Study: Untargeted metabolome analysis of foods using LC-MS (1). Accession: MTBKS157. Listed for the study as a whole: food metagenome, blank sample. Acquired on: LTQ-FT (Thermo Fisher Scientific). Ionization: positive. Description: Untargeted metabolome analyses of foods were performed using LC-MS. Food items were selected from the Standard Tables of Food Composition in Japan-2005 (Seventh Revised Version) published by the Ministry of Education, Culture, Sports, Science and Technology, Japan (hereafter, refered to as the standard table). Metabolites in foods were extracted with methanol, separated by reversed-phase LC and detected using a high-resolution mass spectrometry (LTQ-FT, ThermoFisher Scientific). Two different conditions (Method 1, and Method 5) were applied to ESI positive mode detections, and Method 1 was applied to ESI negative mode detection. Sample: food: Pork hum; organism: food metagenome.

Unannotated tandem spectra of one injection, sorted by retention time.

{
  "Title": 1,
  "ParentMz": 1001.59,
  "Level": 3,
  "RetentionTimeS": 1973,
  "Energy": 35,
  "mass_to_charge": [583.62,646.66,670.37,688.66,745.52,807.56,864.60,882.56,939.60,983.60],
  "rel_int": [9,19,10,9,59,90,8,42,33,100]
}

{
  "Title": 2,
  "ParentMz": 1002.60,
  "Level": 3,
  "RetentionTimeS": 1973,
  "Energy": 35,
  "mass_to_charge": [647.48,746.76,790.20,807.43,808.60,883.59,901.73,940.79,983.70,984.54],
  "rel_int": [17,12,13,11,100,29,14,12,10,21]
}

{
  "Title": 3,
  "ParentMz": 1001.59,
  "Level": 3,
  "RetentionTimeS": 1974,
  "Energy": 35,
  "mass_to_charge": [646.56,688.23,717.71,745.41,789.49,807.50,864.51,882.62,939.65,983.61],
  "rel_int": [10,17,9,38,26,100,17,50,28,41]
}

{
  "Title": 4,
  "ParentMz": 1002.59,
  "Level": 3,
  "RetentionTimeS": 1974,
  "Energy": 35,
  "mass_to_charge": [485.27,647.35,718.49,748.95,790.39,807.49,808.46,883.57,966.71,984.41],
  "rel_int": [20,48,21,23,25,28,96,100,17,82]
}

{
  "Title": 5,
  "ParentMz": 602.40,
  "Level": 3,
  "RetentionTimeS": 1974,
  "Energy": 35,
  "mass_to_charge": [459.28,492.51,496.45,505.44,520.86,533.90,543.00,553.88,571.60,593.50],
  "rel_int": [17,32,42,23,18,64,39,32,16,100]
}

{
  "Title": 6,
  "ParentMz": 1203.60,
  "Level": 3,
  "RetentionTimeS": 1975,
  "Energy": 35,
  "mass_to_charge": [551.36,628.73,745.60,872.56,882.72,983.64,991.60,1009.38,1048.27,1185.71],
  "rel_int": [20,20,18,17,40,40,64,100,21,56]
}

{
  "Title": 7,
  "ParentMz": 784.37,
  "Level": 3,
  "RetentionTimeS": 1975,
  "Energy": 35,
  "mass_to_charge": [411.56,429.39,457.34,465.40,493.30,656.36,671.44,673.47,756.27,766.54],
  "rel_int": [9,12,16,11,100,94,7,25,21,25]
}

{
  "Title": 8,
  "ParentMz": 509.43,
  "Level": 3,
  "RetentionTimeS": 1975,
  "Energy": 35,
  "mass_to_charge": [266.13,284.26,363.24,395.33,406.23,422.38,473.32,479.50,491.33,492.23],
  "rel_int": [15,24,10,15,5,25,11,10,100,6]
}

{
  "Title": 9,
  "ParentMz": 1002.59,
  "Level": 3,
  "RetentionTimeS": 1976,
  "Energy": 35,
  "mass_to_charge": [728.62,745.91,746.56,790.69,807.61,808.59,883.50,905.61,940.66,984.62],
  "rel_int": [32,34,100,23,37,55,58,18,73,92]
}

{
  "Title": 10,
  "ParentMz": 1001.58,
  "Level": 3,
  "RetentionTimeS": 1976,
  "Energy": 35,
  "mass_to_charge": [551.47,670.44,688.52,745.50,789.38,807.53,882.63,939.28,965.69,983.62],
  "rel_int": [22,16,19,49,45,100,51,33,15,49]
}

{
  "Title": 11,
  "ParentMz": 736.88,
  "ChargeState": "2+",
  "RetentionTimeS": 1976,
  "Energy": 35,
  "mass_to_charge": [337.20,373.10,472.27,501.50,719.17,728.06,983.56,1001.57,1002.61,1216.64],
  "rel_int": [15,12,16,14,17,35,10,100,38,10]
}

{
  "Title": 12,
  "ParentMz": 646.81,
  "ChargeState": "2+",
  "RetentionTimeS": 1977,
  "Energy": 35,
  "mass_to_charge": [509.24,525.90,574.04,620.34,637.76,638.42,784.32,785.47,800.39,1009.59],
  "rel_int": [76,28,40,28,29,32,100,44,43,24]
}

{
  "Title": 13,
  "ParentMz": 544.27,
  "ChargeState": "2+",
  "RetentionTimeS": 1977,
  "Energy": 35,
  "mass_to_charge": [328.01,329.33,498.08,526.28,535.30,613.10,631.02,673.53,759.21,760.52],
  "rel_int": [25,45,20,100,26,17,17,24,24,66]
}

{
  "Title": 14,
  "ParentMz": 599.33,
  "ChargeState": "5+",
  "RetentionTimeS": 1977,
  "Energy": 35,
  "mass_to_charge": [531.58,585.93,672.42,692.25,705.90,724.94,1974.85,1983.30,1997.41,1998.17],
  "rel_int": [33,18,100,17,70,19,23,17,20,33]
}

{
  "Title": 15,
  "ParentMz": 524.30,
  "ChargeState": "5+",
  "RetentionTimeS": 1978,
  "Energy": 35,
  "mass_to_charge": [412.68,437.13,437.87,465.73,549.91,583.01,620.69,759.57,872.53,1952.70],
  "rel_int": [9,29,8,19,68,100,25,19,12,10]
}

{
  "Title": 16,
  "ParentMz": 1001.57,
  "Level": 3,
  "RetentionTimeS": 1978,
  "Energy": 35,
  "mass_to_charge": [551.36,688.44,717.59,745.44,789.48,807.45,882.54,904.87,965.49,983.46],
  "rel_int": [12,21,14,51,15,100,40,13,14,61]
}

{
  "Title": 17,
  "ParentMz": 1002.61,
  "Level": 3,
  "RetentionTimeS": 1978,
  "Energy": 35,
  "mass_to_charge": [552.46,647.44,688.92,745.43,746.60,790.62,807.22,808.47,883.57,984.60],
  "rel_int": [28,32,25,27,43,23,26,100,62,100]
}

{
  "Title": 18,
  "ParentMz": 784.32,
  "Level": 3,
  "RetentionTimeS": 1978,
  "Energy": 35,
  "mass_to_charge": [465.05,493.30,542.47,628.54,637.98,656.38,671.78,673.46,756.50,766.20],
  "rel_int": [9,88,12,15,10,100,13,39,38,14]
}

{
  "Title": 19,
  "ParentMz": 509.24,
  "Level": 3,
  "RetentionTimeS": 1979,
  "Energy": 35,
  "mass_to_charge": [167.27,249.30,266.17,284.20,363.22,404.37,422.27,474.42,491.28,492.24],
  "rel_int": [5,4,25,52,38,3,38,17,100,7]
}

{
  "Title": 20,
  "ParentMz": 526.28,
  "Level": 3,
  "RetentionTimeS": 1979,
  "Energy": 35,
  "mass_to_charge": [282.24,300.20,310.13,327.54,328.18,329.29,419.35,469.87,508.32,517.34],
  "rel_int": [22,28,69,19,46,12,37,23,18,100]
}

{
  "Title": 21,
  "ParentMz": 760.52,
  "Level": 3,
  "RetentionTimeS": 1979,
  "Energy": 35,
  "mass_to_charge": [244.13,439.53,440.33,441.49,457.41,685.50,716.59,725.48,742.46,743.51],
  "rel_int": [6,16,6,6,100,20,7,12,13,13]
}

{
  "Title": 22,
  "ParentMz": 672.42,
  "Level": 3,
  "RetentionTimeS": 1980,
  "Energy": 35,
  "mass_to_charge": [205.38,424.39,602.23,602.94,628.23,632.47],
  "rel_int": [5,7,100,73,3,12]
}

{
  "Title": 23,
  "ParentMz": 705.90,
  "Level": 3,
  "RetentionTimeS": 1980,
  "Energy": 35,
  "mass_to_charge": [515.44,529.43,550.57,572.02,577.39,585.84,586.55,642.60,662.74,682.83],
  "rel_int": [15,43,100,39,54,38,27,22,16,19]
}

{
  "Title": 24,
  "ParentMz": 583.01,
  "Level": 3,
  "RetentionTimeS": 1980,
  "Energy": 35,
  "mass_to_charge": [519.40,526.48,539.95,543.98,549.74,562.16,568.00,571.29,573.51,574.40],
  "rel_int": [48,88,50,88,83,31,26,100,54,27]
}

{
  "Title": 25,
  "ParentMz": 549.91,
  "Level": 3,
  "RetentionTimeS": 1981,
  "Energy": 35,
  "mass_to_charge": [437.33,493.25,507.04,511.74,512.49,517.47,534.48,535.22,538.27,540.62],
  "rel_int": [14,45,22,13,15,14,22,17,100,68]
}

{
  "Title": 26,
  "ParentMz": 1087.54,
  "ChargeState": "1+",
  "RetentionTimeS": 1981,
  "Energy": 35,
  "mass_to_charge": [422.32,439.31,440.27,457.37,743.49,1012.56,1025.82,1030.60,1043.66,1069.64],
  "rel_int": [8,22,14,100,6,18,9,11,47,71]
}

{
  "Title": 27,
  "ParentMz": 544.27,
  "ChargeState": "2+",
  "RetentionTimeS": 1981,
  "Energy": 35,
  "mass_to_charge": [327.97,329.24,498.18,526.47,535.52,572.41,631.13,673.42,759.24,760.46],
  "rel_int": [18,43,16,100,35,17,15,16,26,59]
}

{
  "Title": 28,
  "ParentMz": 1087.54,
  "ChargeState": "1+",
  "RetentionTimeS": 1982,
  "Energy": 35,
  "mass_to_charge": [439.33,440.35,457.29,458.36,1012.58,1013.61,1043.51,1044.64,1069.64,1070.61],
  "rel_int": [18,26,100,25,15,13,30,35,49,62]
}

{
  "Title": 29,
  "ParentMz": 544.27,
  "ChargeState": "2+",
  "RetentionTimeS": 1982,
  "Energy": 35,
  "mass_to_charge": [328.06,329.23,498.21,526.32,527.05,535.51,631.15,759.19,760.44,761.45],
  "rel_int": [24,70,24,100,93,76,33,54,74,27]
}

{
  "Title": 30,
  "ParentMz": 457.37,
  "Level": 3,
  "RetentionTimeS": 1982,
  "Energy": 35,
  "mass_to_charge": [232.18,322.22,329.46,348.21,364.38,382.26,422.33,423.29,439.30,440.38],
  "rel_int": [17,3,2,4,16,6,9,2,100,31]
}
